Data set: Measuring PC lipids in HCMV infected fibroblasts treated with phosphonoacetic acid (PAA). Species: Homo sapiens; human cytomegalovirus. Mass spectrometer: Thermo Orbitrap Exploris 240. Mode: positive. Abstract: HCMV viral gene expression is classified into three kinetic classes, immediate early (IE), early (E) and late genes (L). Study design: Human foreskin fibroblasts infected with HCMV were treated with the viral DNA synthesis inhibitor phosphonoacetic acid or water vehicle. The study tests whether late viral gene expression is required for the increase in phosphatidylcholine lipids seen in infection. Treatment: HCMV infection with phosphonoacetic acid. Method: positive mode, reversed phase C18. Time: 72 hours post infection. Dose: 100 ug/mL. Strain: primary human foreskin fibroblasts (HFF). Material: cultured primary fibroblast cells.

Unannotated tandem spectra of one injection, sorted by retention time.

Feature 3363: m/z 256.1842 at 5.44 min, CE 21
pico 88.076 intens. 7;
pico 194.009 intens. 8;
pico 256.184 intens. 100

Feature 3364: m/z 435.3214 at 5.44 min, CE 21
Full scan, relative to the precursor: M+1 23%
pico 144.043 intens. 7;
pico 186.817 intens. 7;
pico 224.022 intens. 7;
pico 228.200 intens. 6;
pico 277.762 intens. 7;
pico 362.345 intens. 8;
pico 401.985 intens. 6;
pico 435.325 intens. 100

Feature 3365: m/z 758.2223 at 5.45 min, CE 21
pico 149.045 intens. 6;
pico 167.055 intens. 3;
pico 177.919 intens. 2;
pico 184.074 intens. 9;
pico 221.085 intens. 5;
pico 225.043 intens. 5;
pico 239.095 intens. 6;
pico 281.051 intens. 11;
pico 285.009 intens. 3;
pico 299.062 intens. 31;
pico 341.019 intens. 7;
pico 355.070 intens. 13;
pico 359.029 intens. 13;
pico 413.266 intens. 4;
pico 415.036 intens. 16;
pico 418.261 intens. 2;
pico 429.089 intens. 13;
pico 442.095 intens. 2;
pico 503.107 intens. 15;
pico 633.748 intens. 2;
pico 668.547 intens. 2;
pico 758.221 intens. 100

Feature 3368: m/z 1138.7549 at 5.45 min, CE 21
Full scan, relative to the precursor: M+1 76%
pico 216.073 intens. 2;
pico 219.174 intens. 5;
pico 219.847 intens. 2;
pico 259.169 intens. 2;
pico 429.441 intens. 2;
pico 471.238 intens. 2;
pico 563.227 intens. 35;
pico 564.224 intens. 2;
pico 578.870 intens. 2;
pico 619.289 intens. 22;
pico 675.352 intens. 26;
pico 676.356 intens. 3;
pico 729.290 intens. 20;
pico 731.415 intens. 31;
pico 785.356 intens. 8;
pico 787.477 intens. 10;
pico 787.556 intens. 2;
pico 823.401 intens. 2;
pico 834.488 intens. 2;
pico 841.413 intens. 4;
pico 843.542 intens. 10;
pico 1138.754 intens. 100

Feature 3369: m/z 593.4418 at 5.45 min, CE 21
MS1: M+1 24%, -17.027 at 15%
pico 133.086 intens. 18;
pico 177.112 intens. 11;
pico 187.040 intens. 2;
pico 199.126 intens. 7;
pico 221.139 intens. 5;
pico 242.257 intens. 2;
pico 269.006 intens. 2;
pico 341.342 intens. 2;
pico 385.366 intens. 2;
pico 480.898 intens. 2;
pico 485.945 intens. 2;
pico 584.931 intens. 15;
pico 585.430 intens. 5;
pico 593.442 intens. 100

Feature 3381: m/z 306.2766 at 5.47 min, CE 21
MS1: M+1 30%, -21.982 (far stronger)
pico 51.890 intens. 2;
pico 70.703 intens. 2;
pico 72.663 intens. 2;
pico 74.076 intens. 2;
pico 90.508 intens. 1;
pico 110.783 intens. 2;
pico 114.689 intens. 1;
pico 117.334 intens. 1;
pico 160.393 intens. 1;
pico 211.173 intens. 2;
pico 279.596 intens. 2;
pico 296.637 intens. 1;
pico 306.276 intens. 100

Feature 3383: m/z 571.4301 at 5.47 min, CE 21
pico 123.086 intens. 2;
pico 133.086 intens. 24;
pico 177.112 intens. 18;
pico 192.049 intens. 3;
pico 199.125 intens. 5;
pico 206.005 intens. 3;
pico 221.138 intens. 8;
pico 341.343 intens. 4;
pico 562.914 intens. 15;
pico 563.417 intens. 14;
pico 563.633 intens. 2;
pico 571.428 intens. 100

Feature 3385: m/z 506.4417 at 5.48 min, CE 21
pico 65.893 intens. 8;
pico 74.096 intens. 100;
pico 82.000 intens. 7;
pico 328.756 intens. 8;
pico 506.440 intens. 17

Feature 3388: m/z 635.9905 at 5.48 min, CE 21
pico 102.993 intens. 12;
pico 115.112 intens. 23;
pico 117.091 intens. 16;
pico 173.154 intens. 33;
pico 175.133 intens. 18;
pico 184.074 intens. 20;
pico 496.512 intens. 11;
pico 517.115 intens. 13;
pico 531.254 intens. 12;
pico 626.974 intens. 15;
pico 627.475 intens. 14;
pico 631.440 intens. 11;
pico 635.993 intens. 100

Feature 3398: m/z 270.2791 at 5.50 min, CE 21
pico 73.932 intens. 3;
pico 176.999 intens. 4;
pico 188.994 intens. 4;
pico 203.085 intens. 22;
pico 270.279 intens. 100

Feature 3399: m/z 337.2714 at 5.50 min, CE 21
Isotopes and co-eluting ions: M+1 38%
pico 52.895 intens. 2;
pico 73.043 intens. 2;
pico 80.948 intens. 2;
pico 102.028 intens. 1;
pico 256.263 intens. 4;
pico 303.306 intens. 2;
pico 321.316 intens. 3;
pico 337.272 intens. 100

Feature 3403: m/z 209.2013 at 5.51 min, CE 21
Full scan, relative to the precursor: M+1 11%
pico 149.023 intens. 6;
pico 167.034 intens. 1;
pico 209.201 intens. 100

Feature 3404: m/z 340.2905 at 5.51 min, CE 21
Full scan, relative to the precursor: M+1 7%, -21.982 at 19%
pico 158.965 intens. 1;
pico 340.290 intens. 100

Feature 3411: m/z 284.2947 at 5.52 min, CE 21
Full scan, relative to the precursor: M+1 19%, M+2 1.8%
pico 88.076 intens. 1;
pico 284.295 intens. 100

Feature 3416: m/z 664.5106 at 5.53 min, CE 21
pico 102.128 intens. 5;
pico 114.095 intens. 5;
pico 115.112 intens. 7;
pico 117.091 intens. 11;
pico 136.062 intens. 6;
pico 173.154 intens. 20;
pico 177.891 intens. 6;
pico 184.073 intens. 18;
pico 233.175 intens. 7;
pico 253.117 intens. 6;
pico 470.655 intens. 5;
pico 496.273 intens. 9;
pico 552.331 intens. 7;
pico 607.330 intens. 5;
pico 655.996 intens. 15;
pico 656.500 intens. 8;
pico 664.512 intens. 100

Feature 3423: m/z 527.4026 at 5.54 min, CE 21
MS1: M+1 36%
pico 133.086 intens. 28;
pico 151.923 intens. 4;
pico 177.112 intens. 19;
pico 199.126 intens. 6;
pico 221.138 intens. 11;
pico 284.155 intens. 5;
pico 474.441 intens. 4;
pico 518.889 intens. 24;
pico 519.388 intens. 24;
pico 519.891 intens. 6;
pico 527.402 intens. 100

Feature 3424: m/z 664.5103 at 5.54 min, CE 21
pico 173.154 intens. 29;
pico 184.073 intens. 26;
pico 203.087 intens. 37;
pico 233.175 intens. 12;
pico 242.844 intens. 7;
pico 291.274 intens. 7;
pico 496.269 intens. 9;
pico 552.331 intens. 9;
pico 608.397 intens. 12;
pico 619.651 intens. 7;
pico 655.996 intens. 23;
pico 664.510 intens. 100

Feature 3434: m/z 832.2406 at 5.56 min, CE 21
pico 145.067 intens. 6;
pico 149.045 intens. 7;
pico 183.139 intens. 6;
pico 184.072 intens. 6;
pico 221.085 intens. 11;
pico 225.043 intens. 7;
pico 239.095 intens. 13;
pico 272.888 intens. 6;
pico 281.051 intens. 8;
pico 299.062 intens. 22;
pico 341.018 intens. 6;
pico 355.069 intens. 59;
pico 415.035 intens. 9;
pico 429.090 intens. 12;
pico 487.455 intens. 6;
pico 832.239 intens. 100

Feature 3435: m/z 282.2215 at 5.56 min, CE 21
pico 74.078 intens. 2;
pico 103.894 intens. 2;
pico 162.058 intens. 2;
pico 197.788 intens. 2;
pico 214.831 intens. 2;
pico 282.222 intens. 100

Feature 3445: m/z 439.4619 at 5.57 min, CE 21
pico 50.014 intens. 92;
pico 70.932 intens. 99;
pico 398.457 intens. 100

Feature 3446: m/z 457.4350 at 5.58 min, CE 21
pico 74.096 intens. 100;
pico 203.086 intens. 79;
pico 231.105 intens. 14;
pico 338.340 intens. 22;
pico 366.415 intens. 16;
pico 384.344 intens. 23;
pico 401.225 intens. 18;
pico 420.142 intens. 15;
pico 457.437 intens. 22

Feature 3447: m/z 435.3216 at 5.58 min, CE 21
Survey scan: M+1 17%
pico 58.991 intens. 37;
pico 63.960 intens. 37;
pico 64.078 intens. 35;
pico 74.096 intens. 52;
pico 105.944 intens. 35;
pico 149.023 intens. 100;
pico 164.921 intens. 61;
pico 250.035 intens. 38;
pico 282.129 intens. 37;
pico 318.323 intens. 41;
pico 391.284 intens. 47

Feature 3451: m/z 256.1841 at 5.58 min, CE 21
pico 88.076 intens. 3;
pico 194.009 intens. 8;
pico 256.184 intens. 100

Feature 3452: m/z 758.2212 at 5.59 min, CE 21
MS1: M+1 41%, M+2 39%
pico 149.045 intens. 10;
pico 149.920 intens. 2;
pico 162.077 intens. 2;
pico 184.073 intens. 11;
pico 196.160 intens. 2;
pico 221.084 intens. 5;
pico 225.043 intens. 6;
pico 239.096 intens. 7;
pico 281.051 intens. 14;
pico 299.062 intens. 26;
pico 329.331 intens. 3;
pico 341.018 intens. 8;
pico 344.977 intens. 4;
pico 355.070 intens. 13;
pico 359.030 intens. 13;
pico 415.037 intens. 13;
pico 429.087 intens. 11;
pico 498.402 intens. 2;
pico 503.107 intens. 10;
pico 593.763 intens. 3;
pico 758.222 intens. 100

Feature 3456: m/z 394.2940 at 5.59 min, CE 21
pico 61.039 intens. 32;
pico 71.086 intens. 54;
pico 72.089 intens. 37;
pico 79.871 intens. 32;
pico 89.041 intens. 36;
pico 149.023 intens. 100;
pico 150.027 intens. 91;
pico 151.029 intens. 98;
pico 153.954 intens. 37;
pico 169.039 intens. 44;
pico 170.005 intens. 47;
pico 242.745 intens. 32;
pico 394.299 intens. 73

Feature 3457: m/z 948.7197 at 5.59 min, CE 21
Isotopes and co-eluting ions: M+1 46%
pico 133.086 intens. 10;
pico 177.112 intens. 8;
pico 187.208 intens. 4;
pico 451.737 intens. 4;
pico 718.598 intens. 4;
pico 777.904 intens. 4;
pico 948.722 intens. 100

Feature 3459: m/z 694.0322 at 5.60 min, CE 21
pico 173.153 intens. 6;
pico 174.143 intens. 6;
pico 184.073 intens. 100;
pico 185.077 intens. 16;
pico 233.175 intens. 7;
pico 362.361 intens. 6;
pico 448.299 intens. 5;
pico 685.022 intens. 7;
pico 685.521 intens. 8;
pico 694.032 intens. 85

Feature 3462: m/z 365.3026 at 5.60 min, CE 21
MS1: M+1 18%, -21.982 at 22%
pico 365.303 intens. 100

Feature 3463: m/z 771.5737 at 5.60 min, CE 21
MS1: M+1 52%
pico 203.086 intens. 4;
pico 301.142 intens. 3;
pico 381.298 intens. 4;
pico 413.266 intens. 100;
pico 414.271 intens. 3;
pico 771.573 intens. 2

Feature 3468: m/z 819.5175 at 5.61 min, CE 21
pico 122.153 intens. 53;
pico 184.073 intens. 91;
pico 198.236 intens. 66;
pico 310.280 intens. 50;
pico 429.241 intens. 100;
pico 582.422 intens. 51
